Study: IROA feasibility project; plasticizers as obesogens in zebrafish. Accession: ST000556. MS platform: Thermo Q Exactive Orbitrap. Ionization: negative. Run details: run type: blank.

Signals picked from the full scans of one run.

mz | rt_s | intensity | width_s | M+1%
92.007 | 214 | 2.8e4 | 11 | -
208.917 | 215 | 5.3e3 | 8 | -
146.946 | 216 | 9.7e3 | 3 | -
330.922 | 216 | 4.5e3 | 4 | -
130.014 | 216 | 5.4e3 | 3 | -
238.878 | 217 | 1.1e4 | 2 | -
132.868 | 217 | 5.2e3 | 5 | -
144.944 | 217 | 4.5e3 | 6 | -
320.886 | 217 | 1.0e4 | 9 | -
111.973 | 217 | 5.4e3 | 5 | -
92.007 | 217 | 3.0e4 | 3 | -
148.954 | 218 | 1.2e4 | 1 | -
132.995 | 218 | 1.1e4 | 3 | -
302.899 | 218 | 4.8e3 | 2 | -
98.024 | 218 | 9.5e3 | 3 | -
178.977 | 218 | 4.8e3 | 5 | -
231.894 | 219 | 7.4e3 | 10 | -
100.988 | 219 | 3.4e4 | 8 | -
118.987 | 219 | 1.6e4 | 3 | -
101.007 | 219 | 4.9e3 | 2 | -
238.891 | 219 | 1.4e4 | 5 | -
138.965 | 219 | 9.6e3 | 2 | -
260.897 | 219 | 9.3e3 | 6 | -
176.961 | 219 | 1.2e4 | 2 | -
219.893 | 219 | 1.1e4 | 2 | -
121.030 | 219 | 8.7e3 | 5 | -
222.947 | 219 | 6.9e3 | 22 | -
156.963 | 219 | 4.6e3 | 2 | -
440.885 | 220 | 5.0e3 | 2 | -
113.989 | 220 | 1.3e4 | 2 | -
304.914 | 220 | 1.1e4 | 1 | -
83.024 | 220 | 8.9e3 | 2 | -
290.948 | 221 | 8.9e3 | 9 | -
198.894 | 221 | 5.5e3 | 3 | -
114.019 | 221 | 4.5e3 | 3 | -
231.931 | 221 | 9.7e3 | 2 | -
172.970 | 221 | 1.1e4 | 3 | -
158.978 | 222 | 1.4e4 | 6 | -
306.944 | 222 | 4.9e3 | 1 | -
374.912 | 222 | 9.8e3 | 4 | -
352.931 | 222 | 4.9e3 | 2 | -
144.976 | 223 | 8.4e3 | 3 | -
221.940 | 223 | 4.7e3 | 3 | -
146.946 | 223 | 1.2e4 | 5 | -
166.924 | 223 | 8.5e3 | 7 | -
133.014 | 223 | 5.3e3 | 15 | -
202.969 | 224 | 8.9e3 | 2 | -
232.914 | 224 | 5.2e3 | 3 | -
100.988 | 224 | 3.0e4 | 8 | -
88.901 | 224 | 3.2e4 | 5 | -
231.894 | 224 | 4.5e3 | 8 | -
98.024 | 225 | 5.0e3 | 6 | -
256.901 | 225 | 9.4e3 | 1 | -
231.978 | 225 | 5.1e3 | 9 | -
150.962 | 225 | 1.1e4 | 1 | -
198.894 | 225 | 8.4e3 | 3 | -
246.945 | 225 | 7.0e3 | 8 | -
104.953 | 226 | 8.9e3 | 10 | -
208.947 | 226 | 8.2e3 | 6 | -
175.959 | 226 | 1.2e4 | 2 | -
121.030 | 226 | 5.6e3 | 15 | -
93.008 | 226 | 1.4e4 | 4 | -
156.963 | 226 | 5.3e3 | 2 | -
263.939 | 226 | 5.0e3 | 5 | -
260.897 | 226 | 4.6e3 | 5 | -
246.970 | 226 | 5.3e3 | 8 | -
302.898 | 226 | 5.3e3 | 5 | -
256.955 | 227 | 1.3e4 | 2 | -
146.946 | 227 | 1.1e4 | 4 | -
132.030 | 227 | 8.7e3 | 5 | -
118.992 | 227 | 9.4e3 | 17 | -
290.933 | 227 | 8.5e3 | 4 | -
184.970 | 227 | 5.4e3 | 5 | -
226.928 | 227 | 5.3e3 | 2 | -
178.977 | 227 | 5.2e3 | 2 | -
222.936 | 228 | 4.6e3 | 2 | -
111.973 | 229 | 5.9e3 | 19 | -
89.076 | 229 | 2.4e4 | 2 | -
340.937 | 229 | 5.2e3 | 12 | -
84.009 | 229 | 1.6e4 | 4 | -
304.914 | 229 | 1.2e4 | 2 | -
144.944 | 229 | 5.0e3 | 4 | -
238.877 | 230 | 1.0e4 | 4 | -
440.885 | 230 | 4.7e3 | 5 | -
172.970 | 230 | 1.0e4 | 2 | -
246.944 | 230 | 7.8e3 | 1 | -
178.977 | 231 | 5.1e3 | 2 | -
352.931 | 231 | 4.6e3 | 4 | -
198.894 | 231 | 1.1e4 | 2 | -
146.946 | 231 | 1.1e4 | 1 | -
312.895 | 231 | 1.0e4 | 2 | -
130.014 | 232 | 5.5e3 | 3 | -
132.030 | 232 | 4.9e3 | 3 | -
208.947 | 232 | 4.6e3 | 5 | -
88.901 | 232 | 2.8e4 | 2 | -
328.907 | 232 | 9.6e3 | 3 | -
254.884 | 232 | 8.8e3 | 4 | -
82.971 | 233 | 1.1e4 | 1 | -
256.956 | 233 | 1.2e4 | 2 | -
146.947 | 233 | 1.3e4 | 1 | -
219.893 | 233 | 5.0e3 | 9 | -
246.944 | 234 | 8.5e3 | 4 | -
220.949 | 234 | 4.6e3 | 2 | -
104.953 | 234 | 9.3e3 | 12 | -
100.988 | 234 | 3.0e4 | 2 | -
92.007 | 234 | 2.8e4 | 18 | -
157.979 | 234 | 8.2e3 | 2 | -
88.901 | 234 | 2.9e4 | 1 | -
286.934 | 234 | 5.4e3 | 6 | -
178.977 | 235 | 5.4e3 | 3 | -
132.868 | 235 | 8.0e3 | 2 | -
340.938 | 235 | 7.9e3 | 3 | -
310.932 | 235 | 4.8e3 | 8 | -
222.936 | 235 | 8.3e3 | 7 | -
162.839 | 236 | 1.5e4 | 1 | -
374.912 | 236 | 1.2e4 | 3 | -
83.024 | 236 | 5.2e3 | 6 | -
100.988 | 236 | 3.4e4 | 8 | -
202.969 | 236 | 8.7e3 | 1 | -
88.901 | 236 | 3.5e4 | 1 | -
162.989 | 236 | 5.5e3 | 6 | -
133.014 | 236 | 5.1e3 | 9 | -
290.948 | 237 | 1.0e4 | 2 | -
132.030 | 237 | 4.9e3 | 5 | -
146.947 | 237 | 1.2e4 | 3 | -
164.957 | 237 | 1.4e4 | 1 | -
238.891 | 237 | 1.4e4 | 3 | -
304.914 | 237 | 1.2e4 | 2 | -
242.907 | 237 | 5.1e3 | 2 | -
166.924 | 237 | 4.9e3 | 3 | -
229.964 | 237 | 4.5e3 | 3 | -
150.962 | 237 | 8.2e3 | 8 | -
306.944 | 238 | 5.3e3 | 3 | -
114.019 | 238 | 4.6e3 | 6 | -
208.947 | 238 | 9.3e3 | 1 | -
92.007 | 239 | 2.7e4 | 7 | -
330.923 | 239 | 8.5e3 | 3 | -
219.893 | 240 | 9.6e3 | 2 | -
144.944 | 240 | 5.9e3 | 10 | -
83.024 | 240 | 4.7e3 | 1 | -
260.897 | 240 | 4.5e3 | 5 | -
148.025 | 240 | 4.7e3 | 4 | -
160.842 | 240 | 1.4e4 | 8 | -
224.963 | 240 | 1.2e4 | 1 | -
118.992 | 240 | 9.9e3 | 5 | -
278.980 | 240 | 1.1e4 | 2 | -
222.947 | 241 | 9.6e3 | 2 | -
258.916 | 241 | 8.4e3 | 4 | -
219.893 | 241 | 9.6e3 | 2 | -
82.971 | 241 | 5.3e3 | 1 | -
118.015 | 241 | 1.3e4 | 2 | -
152.978 | 241 | 9.4e3 | 3 | -
156.962 | 241 | 4.5e3 | 4 | -
222.937 | 241 | 4.8e3 | 3 | -
158.979 | 242 | 1.7e4 | 1 | -
238.877 | 242 | 1.1e4 | 2 | -
166.925 | 242 | 8.5e3 | 1 | -
232.914 | 242 | 4.7e3 | 3 | -
180.900 | 242 | 8.5e3 | 16 | -
246.944 | 243 | 9.0e3 | 4 | -
231.978 | 243 | 5.3e3 | 8 | -
178.958 | 243 | 9.0e3 | 4 | -
144.976 | 244 | 5.0e3 | 13 | -
308.915 | 244 | 4.6e3 | 5 | -
92.007 | 244 | 2.8e4 | 1 | -
82.971 | 244 | 5.2e3 | 5 | -
304.914 | 244 | 1.0e4 | 1 | -
180.999 | 244 | 5.2e3 | 3 | -
98.024 | 244 | 5.2e3 | 5 | -
229.916 | 244 | 5.0e3 | 2 | -
114.019 | 245 | 4.9e3 | 4 | -
146.946 | 245 | 1.1e4 | 4 | -
88.901 | 245 | 3.2e4 | 1 | -
132.995 | 245 | 1.1e4 | 3 | -
290.933 | 245 | 4.7e3 | 3 | -
148.944 | 246 | 4.5e3 | 1 | -
144.944 | 246 | 4.6e3 | 7 | -
227.901 | 246 | 4.6e3 | 3 | -
103.014 | 246 | 1.6e4 | 2 | -
198.894 | 246 | 9.2e3 | 4 | -
150.962 | 247 | 8.3e3 | 4 | -
111.973 | 247 | 5.0e3 | 9 | -
100.985 | 247 | 1.0e4 | 1 | -
340.937 | 247 | 8.6e3 | 13 | -
148.025 | 247 | 8.4e3 | 5 | -
286.934 | 247 | 4.9e3 | 2 | -
91.006 | 247 | 4.8e3 | 2 | -
121.030 | 248 | 9.4e3 | 6 | -
144.976 | 248 | 5.4e3 | 11 | -
175.959 | 248 | 1.1e4 | 4 | -
171.910 | 249 | 8.7e3 | 2 | -
133.014 | 249 | 8.6e3 | 6 | -
98.024 | 249 | 4.9e3 | 2 | -
238.878 | 249 | 1.2e4 | 1 | -
94.980 | 249 | 4.7e3 | 7 | -
258.916 | 249 | 9.1e3 | 3 | -
256.956 | 250 | 1.4e4 | 4 | -
157.979 | 250 | 5.1e3 | 2 | -
330.923 | 250 | 4.8e3 | 2 | -
104.953 | 250 | 9.4e3 | 5 | -
